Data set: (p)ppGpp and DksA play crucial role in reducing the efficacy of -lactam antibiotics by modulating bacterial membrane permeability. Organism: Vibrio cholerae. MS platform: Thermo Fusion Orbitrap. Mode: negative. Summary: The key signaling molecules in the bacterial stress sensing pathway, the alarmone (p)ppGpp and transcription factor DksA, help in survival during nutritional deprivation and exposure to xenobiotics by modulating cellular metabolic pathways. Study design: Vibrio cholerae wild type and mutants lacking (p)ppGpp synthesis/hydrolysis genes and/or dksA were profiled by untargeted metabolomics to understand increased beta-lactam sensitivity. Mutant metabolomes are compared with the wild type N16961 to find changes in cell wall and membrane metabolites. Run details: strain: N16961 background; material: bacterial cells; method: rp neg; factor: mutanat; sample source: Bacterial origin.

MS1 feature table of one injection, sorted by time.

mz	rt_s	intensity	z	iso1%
162.9398	465	6.2e3	-	-
359.2019	465	4.3e3	-	-
98.9390	465	3.7e3	-	-
195.0639	467	1.9e4	-	-
299.1139	467	1.2e4	-	-
438.8741	467	4.5e3	-	-
146.9437	467	4.3e3	-	-
296.9512	467	3.3e3	-	-
138.0195	469	2.6e4	-	-
285.0006	469	1.1e4	-	-
199.0434	469	1.0e4	-	-
192.9589	469	7.3e3	-	-
276.9241	469	6.6e3	-	-
215.0925	469	4.7e3	-	-
461.8816	469	4.1e3	-	-
201.8893	469	3.5e3	-	-
873.4218	471	2.8e4	-	-
208.9366	471	1.6e4	-	-
157.0869	471	1.0e4	-	-
299.0162	471	7.4e3	-	-
175.9687	472	1.9e4	-	-
372.2142	472	1.7e4	-	-
342.2400	472	1.4e4	-	-
212.9982	472	6.0e3	-	-
315.8777	472	5.4e3	-	-
185.9111	472	5.3e3	-	-
119.0348	472	5.0e3	-	-
299.9312	472	4.1e3	-	-
199.0000	474	1.7e4	-	-
91.0140	474	1.3e4	-	-
127.0763	474	9.7e3	-	-
277.9907	474	5.4e3	-	-
656.8854	474	5.1e3	-	-
566.9035	474	4.2e3	-	-
164.9272	476	2.7e4	-	-
168.0302	476	1.2e4	-	-
214.9942	476	9.9e3	-	-
198.9316	476	5.0e3	-	-
321.9970	476	4.2e3	-	-
147.9628	478	1.3e4	-	-
412.8990	478	8.7e3	-	-
267.0100	478	5.4e3	-	-
413.0256	478	5.0e3	-	-
598.8542	478	4.9e3	-	-
382.9987	478	4.6e3	-	-
173.1182	478	4.5e3	-	-
174.8290	478	4.1e3	-	-
320.8864	478	3.9e3	-	-
269.1033	480	2.4e4	-	-
211.0000	480	2.3e4	-	-
254.9899	480	1.1e4	-	-
224.9992	480	9.4e3	-	-
387.1147	480	7.3e3	-	-
381.8682	480	6.3e3	-	-
248.9994	480	5.4e3	-	-
223.0200	481	2.1e4	-	-
287.0325	481	1.5e4	-	-
90.9934	481	1.5e4	-	-
143.0712	481	1.2e4	-	-
193.0093	481	8.0e3	-	-
332.9221	481	7.2e3	-	-
172.9578	481	7.0e3	-	-
217.1082	483	1.7e4	-	-
242.9898	483	9.9e3	-	-
392.1830	483	8.9e3	-	-
480.8864	483	5.8e3	-	-
349.9123	483	5.7e3	-	-
147.9700	483	5.2e3	-	-
424.9115	483	4.9e3	-	-
216.9930	485	1.7e4	-	-
152.9968	485	1.4e4	-	-
191.0137	485	1.1e4	-	-
290.9711	485	4.8e3	-	-
151.0399	485	4.2e3	-	-
286.9963	487	2.0e4	-	-
153.0556	487	1.5e4	-	-
221.0043	487	1.4e4	-	-
548.2002	487	1.1e4	-	-
324.0125	487	8.3e3	-	-
292.0109	487	8.0e3	-	-
275.0160	487	7.4e3	-	-
349.0132	488	1.6e4	-	-
183.0050	488	1.4e4	-	-
292.0064	488	1.2e4	-	-
185.0819	488	1.2e4	-	-
486.9034	488	1.1e4	-	-
507.1866	488	1.1e4	-	-
173.0031	488	1.0e4	-	-
213.0156	488	8.0e3	-	-
224.9793	488	6.2e3	-	-
205.0294	488	6.1e3	-	-
294.9822	490	2.2e4	-	-
317.0068	490	1.3e4	-	-
146.9873	490	6.2e3	-	-
395.9088	492	2.8e4	-	-
90.9954	492	1.2e4	-	-
304.9141	492	1.0e4	-	-
508.8768	492	9.2e3	-	-
159.0073	492	9.0e3	-	-
237.0357	492	8.5e3	-	-
